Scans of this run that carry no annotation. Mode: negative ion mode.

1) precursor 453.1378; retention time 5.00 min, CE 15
[385.151,1000] [386.153,479] [385.145,323] [175.062,322] [112.986,276] [229.894,217] [339.841,177] [387.180,167] [385.186,162] [202.076,144] [349.163,141] [150.914,108] [387.209,108] [160.915,101] [162.068,95] [217.052,95] [244.889,92] [153.951,92]

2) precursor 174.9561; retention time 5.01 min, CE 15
[162.002,1000]

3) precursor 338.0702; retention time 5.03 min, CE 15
[258.113,1000] [259.116,158] [159.046,137] [146.037,111] [338.069,54] [145.951,54] [304.370,51] [145.031,50] [187.040,42] [128.038,33] [258.143,32] [216.100,29] [216.107,27] [229.874,25] [259.126,24] [95.978,24] [188.939,24] [226.846,23]

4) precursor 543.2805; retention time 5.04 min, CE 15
[543.280,1000] [370.230,37] [497.307,32] [384.650,30] [535.061,28] [342.085,28] [351.050,26] [427.017,25] [246.911,25] [178.937,24] [359.084,23] [428.043,23] [478.229,23] [498.279,23] [113.023,22] [319.228,22] [471.866,21] [271.208,19]

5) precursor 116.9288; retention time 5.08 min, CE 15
[116.930,1000] [101.926,475] [91.495,452] [100.926,381]

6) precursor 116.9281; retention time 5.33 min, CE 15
[99.924,1000] [116.928,438]

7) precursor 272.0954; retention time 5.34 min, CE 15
[204.032,1000] [272.096,935] [187.062,593] [175.009,408] [225.057,395] [204.038,383] [226.967,356] [160.056,316] [152.044,290] [54.910,270] [199.062,250] [227.883,250] [228.883,250] [242.047,250] [173.059,224] [67.989,198] [187.008,198] [214.996,198]

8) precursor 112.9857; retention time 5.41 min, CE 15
[99.925,1000] [100.180,299]

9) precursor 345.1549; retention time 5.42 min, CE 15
[190.994,1000] [217.084,889] [345.155,583] [266.836,533] [201.066,532] [309.824,511] [213.091,489] [153.129,422] [209.078,422] [302.931,400] [283.795,378] [144.945,355] [113.023,333] [166.070,333] [195.068,333]

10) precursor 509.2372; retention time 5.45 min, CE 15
[333.206,1000] [334.210,411] [113.026,118] [335.215,73] [246.916,70] [334.165,62] [85.027,47] [138.964,47] [113.022,43] [244.940,33] [273.147,33] [371.252,33] [467.086,33] [466.508,30] [150.914,29] [111.007,28] [257.166,26] [329.876,25]

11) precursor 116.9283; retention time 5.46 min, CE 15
[101.921,1000] [116.929,851] [99.926,617] [100.926,553]

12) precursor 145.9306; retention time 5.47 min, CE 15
[100.927,1000]

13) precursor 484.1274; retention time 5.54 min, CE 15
[272.129,1000] [273.133,411] [484.132,191] [304.856,83] [274.138,73] [159.045,62] [209.157,58] [307.089,56] [305.862,54] [225.042,49] [274.111,46] [283.054,45] [211.991,41] [373.210,41] [404.176,39] [333.046,38] [272.177,36] [350.204,36]

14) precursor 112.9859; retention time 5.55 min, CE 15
[76.243,1000] [99.925,800]

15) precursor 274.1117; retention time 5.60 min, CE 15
[274.111,1000] [184.877,291] [208.129,246] [149.988,224] [135.058,209] [188.009,209] [138.003,156] [177.000,134] [228.876,127] [97.006,112]

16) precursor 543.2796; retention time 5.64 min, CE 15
[543.280,1000] [113.026,17] [337.237,17] [75.008,14] [461.145,12] [85.029,11] [425.249,10] [425.262,9] [526.267,9] [525.272,9] [451.269,8] [483.256,8] [338.241,7] [423.913,6] [479.220,6] [525.111,5] [59.014,5]

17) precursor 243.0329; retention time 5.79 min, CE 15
[148.053,1000] [163.075,241] [243.031,126] [163.079,65] [142.067,51] [166.103,32] [113.150,29] [164.078,27] [130.968,26] [121.030,25] [147.086,25] [207.859,25] [164.083,21] [163.197,21]

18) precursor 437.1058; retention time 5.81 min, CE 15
[113.025,1000] [246.095,826] [166.925,594] [260.161,594] [374.250,565] [168.036,522] [222.063,522] [279.054,522] [179.067,507] [188.873,507] [169.949,493] [364.105,493] [72.017,464] [263.089,449] [391.048,449] [255.301,420] [333.074,420] [177.052,420]

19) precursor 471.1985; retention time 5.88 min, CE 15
[297.206,1000] [167.021,279] [295.190,67] [298.210,60] [135.045,59] [85.030,57] [124.015,47] [113.024,44] [281.174,43] [73.029,37] [93.037,37] [413.219,33] [200.912,29] [353.197,28] [265.115,25] [297.835,25] [345.154,24] [336.058,23]

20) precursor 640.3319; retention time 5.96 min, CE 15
[640.330,1000] [464.302,191] [465.302,59] [463.291,24] [462.288,19] [622.316,18] [503.193,15] [578.331,13] [180.053,12] [558.647,12] [438.323,12] [340.371,10] [630.104,10] [360.699,10] [622.958,8] [83.015,8] [508.109,8] [494.367,8]

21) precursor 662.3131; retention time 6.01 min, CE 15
[549.139,1000] [594.138,943] [550.151,402] [595.149,345] [550.141,327] [575.136,302] [573.142,298] [489.122,289] [543.282,266] [594.154,251] [100.933,223] [469.136,203] [595.139,192] [455.127,180] [551.146,176] [287.155,161] [457.436,161] [401.098,157]

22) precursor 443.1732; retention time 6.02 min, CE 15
[269.173,1000] [214.108,858] [238.996,568] [146.023,496] [271.056,496] [327.140,472] [254.099,459] [261.891,459] [271.191,399] [443.171,399] [162.020,387] [262.112,375] [336.967,363] [123.047,351] [212.072,351] [140.044,339] [353.235,339] [364.065,339]

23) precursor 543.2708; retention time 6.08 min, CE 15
[161.047,1000] [475.157,857] [241.005,755] [323.110,683] [543.267,548] [242.010,464] [498.118,450] [241.001,385] [283.083,364] [303.271,357] [472.226,336] [341.089,322] [401.189,314] [297.129,294] [411.200,293] [164.044,286] [279.125,286] [283.145,286]

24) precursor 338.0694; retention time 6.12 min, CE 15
[258.113,1000] [159.045,158] [259.117,132] [338.072,57] [160.048,41] [216.102,38] [313.153,32] [187.042,32] [146.036,30] [161.060,29]

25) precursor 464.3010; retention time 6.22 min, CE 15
[271.119,1000] [272.125,994] [287.149,442] [464.302,260] [273.128,199] [270.116,152] [286.141,111] [113.024,107] [223.097,92] [115.055,85] [132.055,85] [145.030,83] [288.154,72] [114.027,67] [186.027,66] [287.139,57] [181.912,55] [273.043,52]

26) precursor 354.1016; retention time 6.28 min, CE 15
[165.979,1000] [134.007,957] [163.077,749] [233.154,514] [354.100,408] [174.091,253] [218.083,245] [79.957,226] [243.034,216] [275.092,202] [212.051,191] [256.064,183] [130.967,179] [244.104,171] [311.013,160] [255.069,148] [70.946,140] [183.010,140]

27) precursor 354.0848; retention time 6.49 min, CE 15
[273.132,1000] [272.129,546] [274.135,245] [159.045,154] [160.047,86] [275.091,84] [231.123,64] [275.137,44] [188.044,43] [354.085,40] [109.031,37] [150.032,29] [147.039,24] [161.063,22] [161.056,21]

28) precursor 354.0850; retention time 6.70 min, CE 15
[273.133,1000] [272.129,700] [274.136,318] [289.126,125] [159.045,103] [276.164,92] [160.047,88] [265.150,87] [123.040,83] [289.100,81] [303.093,81] [159.041,80] [199.008,79] [328.117,77] [250.150,75] [307.223,71] [92.027,69] [162.056,67]

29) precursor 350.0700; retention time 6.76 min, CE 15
[270.114,1000] [272.129,578] [319.191,258] [159.045,220] [271.118,141] [187.036,92] [287.203,88] [145.030,71] [273.134,65] [274.147,58] [320.193,55] [177.092,36] [106.032,35] [160.053,33] [277.141,31] [146.037,28] [262.152,28] [305.192,28]

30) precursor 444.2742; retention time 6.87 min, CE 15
[444.272,1000] [377.217,123] [133.018,99] [400.283,99] [74.026,97] [402.005,97] [222.109,95] [239.025,93] [269.175,82] [427.025,76] [433.073,74] [163.110,70] [100.932,66] [145.106,66] [207.857,66] [227.120,66] [270.222,66] [286.217,66]

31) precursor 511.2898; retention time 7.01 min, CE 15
[511.290,1000] [446.289,51] [334.209,40] [113.024,27] [337.242,18] [460.185,14] [289.109,14] [260.175,11] [301.214,11] [335.221,11] [337.208,11] [365.180,10] [444.284,10] [390.782,9] [469.280,9] [310.085,8] [443.266,8] [412.714,8]

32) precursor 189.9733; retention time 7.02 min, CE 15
[120.026,1000] [189.972,500] [75.041,457] [164.898,326] [177.925,326]

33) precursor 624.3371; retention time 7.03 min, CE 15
[624.338,1000] [448.296,197] [588.831,188] [617.334,182] [558.327,171] [423.212,166] [316.905,122] [448.304,120] [259.098,117] [431.270,117] [245.900,111] [562.327,101] [331.176,98] [366.941,92] [340.157,90] [490.778,90] [200.104,84] [319.115,84]

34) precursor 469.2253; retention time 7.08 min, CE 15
[469.225,1000] [96.961,151] [295.192,68] [401.186,36] [293.212,31] [402.189,30] [275.105,28] [249.111,27] [291.116,27] [294.179,26] [346.110,24] [113.023,24] [365.199,24] [176.017,22] [296.193,19] [169.123,19] [281.198,17] [401.230,17]

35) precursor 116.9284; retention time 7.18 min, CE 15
[99.926,1000] [116.929,813] [101.411,115] [100.922,101]

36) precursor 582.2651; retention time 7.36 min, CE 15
[446.293,1000] [514.279,841] [538.190,468] [406.267,446] [464.283,358] [112.987,351] [113.025,351] [116.928,338] [392.992,331] [448.303,324] [405.250,223] [515.330,218] [514.258,216] [152.916,209] [95.002,203] [468.223,203] [515.285,203] [470.988,196]

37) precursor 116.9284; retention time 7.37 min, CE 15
[99.926,1000] [100.927,308] [116.930,77]

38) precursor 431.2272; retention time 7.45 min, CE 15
[404.345,1000] [396.092,915] [180.909,610] [146.069,593] [261.128,441] [319.232,424] [404.164,390] [415.262,373] [189.050,356] [233.154,356] [369.223,356] [255.103,339] [221.122,322] [307.311,305] [116.925,271] [250.842,271] [388.215,271] [95.013,254]

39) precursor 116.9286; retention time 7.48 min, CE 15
[99.925,1000] [116.928,317] [116.932,199] [101.925,167] [100.925,62]

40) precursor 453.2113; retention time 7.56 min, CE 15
[277.177,1000] [338.188,1000] [317.094,803] [407.277,803] [249.114,621] [450.038,621] [250.854,606] [389.215,530] [368.194,500] [399.222,500] [179.147,439] [181.905,409] [299.129,409] [206.899,379] [409.235,379] [183.015,364] [406.264,348] [200.846,333]

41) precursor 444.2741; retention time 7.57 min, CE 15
[174.955,1000] [227.806,707] [244.821,507] [247.811,493] [161.097,440] [307.070,440] [271.232,360] [282.075,360] [383.146,360] [108.047,347] [287.142,347] [74.007,333] [379.070,307] [187.009,293] [401.983,293] [232.833,280] [393.039,280] [444.268,280]

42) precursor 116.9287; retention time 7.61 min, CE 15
[99.926,1000] [100.093,152] [100.928,152] [116.928,134] [83.106,96] [66.074,92] [71.106,50]

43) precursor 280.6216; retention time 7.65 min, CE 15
[96.961,1000] [263.170,601] [234.853,550] [263.164,466] [219.860,350] [243.877,350] [138.022,317] [144.904,317] [222.200,317]

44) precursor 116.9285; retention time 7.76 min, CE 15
[99.925,1000] [116.929,529] [100.928,71] [68.065,67] [101.926,67] [100.129,62]

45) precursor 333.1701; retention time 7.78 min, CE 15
[243.882,1000] [187.836,867] [152.895,778] [231.058,711] [273.208,667] [120.895,641] [99.925,578] [128.930,578] [173.101,532] [290.188,511] [291.169,511] [116.928,422] [168.862,422] [270.867,422] [160.911,378]

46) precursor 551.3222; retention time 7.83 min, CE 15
[551.323,1000] [490.433,341] [495.296,328] [517.228,328] [288.723,255] [300.809,255] [166.894,243] [373.273,243] [208.894,231] [389.765,231] [459.120,231] [215.052,219] [465.279,219] [471.258,207] [377.159,195] [507.199,195] [183.944,182] [286.790,182]

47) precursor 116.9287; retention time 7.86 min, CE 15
[116.929,1000] [99.929,532] [99.925,480] [60.929,451] [100.043,276] [77.103,256] [91.050,207]

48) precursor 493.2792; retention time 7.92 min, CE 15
[493.278,1000] [246.008,297] [112.014,179] [99.928,159] [186.930,154] [317.064,138] [325.180,134] [329.286,134] [293.182,127] [193.054,122] [129.019,118] [396.847,118] [480.342,106] [293.176,104] [134.971,98] [206.899,94] [453.150,94] [319.193,89]

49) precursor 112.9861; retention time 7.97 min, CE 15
[99.925,1000] [99.951,397] [97.932,265] [77.825,220]

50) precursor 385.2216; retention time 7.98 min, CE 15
[325.180,1000] [183.015,705] [367.209,659] [233.869,636] [138.909,591] [232.110,591] [135.044,568] [278.083,568] [136.896,523] [148.090,455] [146.942,432] [117.126,409] [114.951,386] [216.992,364] [280.800,364] [85.029,341] [112.985,341] [204.839,341]

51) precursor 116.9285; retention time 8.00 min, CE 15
[99.925,1000] [116.928,646] [101.928,214] [100.924,158] [94.124,144] [67.915,121] [74.979,120] [61.062,88] [93.927,84] [105.131,74]

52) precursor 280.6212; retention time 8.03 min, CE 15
[267.076,1000] [79.957,824] [151.915,765] [190.855,667] [268.087,588] [251.046,471] [267.065,441] [170.002,392] [235.141,373] [160.887,294] [167.063,294] [265.090,294] [251.040,222]

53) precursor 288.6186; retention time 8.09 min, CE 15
[96.960,1000] [99.926,333] [80.874,315] [175.074,291] [101.132,282] [161.887,273] [146.090,231] [255.067,197] [172.992,188] [264.816,188] [225.864,179] [100.937,176] [206.848,145] [155.955,137]

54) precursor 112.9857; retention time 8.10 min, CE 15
[99.925,1000] [100.032,167]

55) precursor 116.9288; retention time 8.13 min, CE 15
[99.926,1000] [116.929,286] [100.924,171] [52.056,114] [91.875,114] [101.927,86] [108.063,86] [80.029,65] [58.993,61] [91.047,61] [103.000,61]

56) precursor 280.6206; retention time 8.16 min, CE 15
[96.961,1000] [79.957,648] [203.090,451] [150.917,324] [209.024,324] [205.158,296] [98.957,282] [208.860,280] [268.081,268] [106.979,225] [187.064,211]

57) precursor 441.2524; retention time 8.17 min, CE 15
[441.254,1000] [149.062,175] [398.114,135] [408.713,111] [300.225,97] [273.152,87] [142.944,84] [307.165,84] [396.997,84] [102.934,74] [288.768,67] [296.935,67] [397.218,67] [238.269,61] [238.835,61] [293.176,61] [224.937,57] [97.021,54]

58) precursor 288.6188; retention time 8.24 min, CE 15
[99.927,1000] [96.959,773] [124.008,346] [215.860,242] [87.011,227] [154.963,227]

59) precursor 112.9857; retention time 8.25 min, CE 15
[99.927,1000] [99.923,457] [97.933,142] [91.365,116]

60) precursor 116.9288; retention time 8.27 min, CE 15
[99.926,1000] [116.929,521] [103.938,233] [100.072,194] [113.076,133] [89.971,118] [100.082,104] [51.949,99] [100.924,84] [54.941,69]

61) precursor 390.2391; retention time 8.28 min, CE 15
[390.239,1000] [175.014,156] [325.182,149] [183.013,137] [372.230,118] [373.229,77] [248.101,73] [297.785,67] [333.722,61] [163.041,55] [288.170,55] [315.253,53] [325.193,49] [235.799,47] [269.008,45] [116.930,44] [247.144,38] [305.173,38]

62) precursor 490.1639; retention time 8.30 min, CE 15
[367.065,1000] [274.082,954] [166.994,907] [386.772,768] [190.928,698] [396.001,698] [443.260,604] [423.235,558] [213.872,512] [383.796,512] [407.498,488] [284.118,465] [116.930,465] [242.924,442] [247.810,419] [386.763,419] [332.139,395] [288.794,372]

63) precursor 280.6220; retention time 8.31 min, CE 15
[96.961,1000] [269.081,851] [100.935,638] [160.965,617] [197.023,595] [116.931,447] [216.839,426] [198.037,404] [253.712,383] [181.010,358] [243.838,340] [210.189,319] [76.094,298] [205.156,298]

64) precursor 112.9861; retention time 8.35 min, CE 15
[99.926,1000] [62.611,203] [63.704,183]

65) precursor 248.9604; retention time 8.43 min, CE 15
[149.564,1000] [134.432,412]

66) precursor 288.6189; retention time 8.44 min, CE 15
[271.788,1000] [100.935,635] [116.928,635] [274.881,519] [199.850,346] [276.113,346] [160.896,308] [232.093,308] [221.862,289] [184.051,269]

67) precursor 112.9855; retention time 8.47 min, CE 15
[99.927,1000] [55.369,805] [99.953,241] [100.457,172]

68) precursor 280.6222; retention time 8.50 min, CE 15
[212.000,1000] [267.073,769] [239.199,635] [255.063,539] [171.864,423] [96.960,343] [197.032,308] [79.997,289] [145.906,289] [231.139,269] [234.866,269]

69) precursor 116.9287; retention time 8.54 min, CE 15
[99.926,1000] [116.928,621] [100.926,236] [69.981,168] [101.926,137] [83.929,106]

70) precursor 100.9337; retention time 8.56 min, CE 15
[99.929,1000]

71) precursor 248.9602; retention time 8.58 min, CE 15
[191.060,1000] [152.044,930] [223.077,438] [124.007,421] [232.830,404] [116.928,316]

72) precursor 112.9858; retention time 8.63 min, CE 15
[99.927,1000] [101.491,419] [93.559,284] [74.098,258]

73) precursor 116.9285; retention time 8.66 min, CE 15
[99.927,1000] [116.930,585] [87.973,307] [111.933,207] [116.925,158] [92.939,114] [100.927,107] [101.925,107]

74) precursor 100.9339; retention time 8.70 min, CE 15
[77.956,1000]

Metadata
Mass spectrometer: Waters SYNAPT G2-S
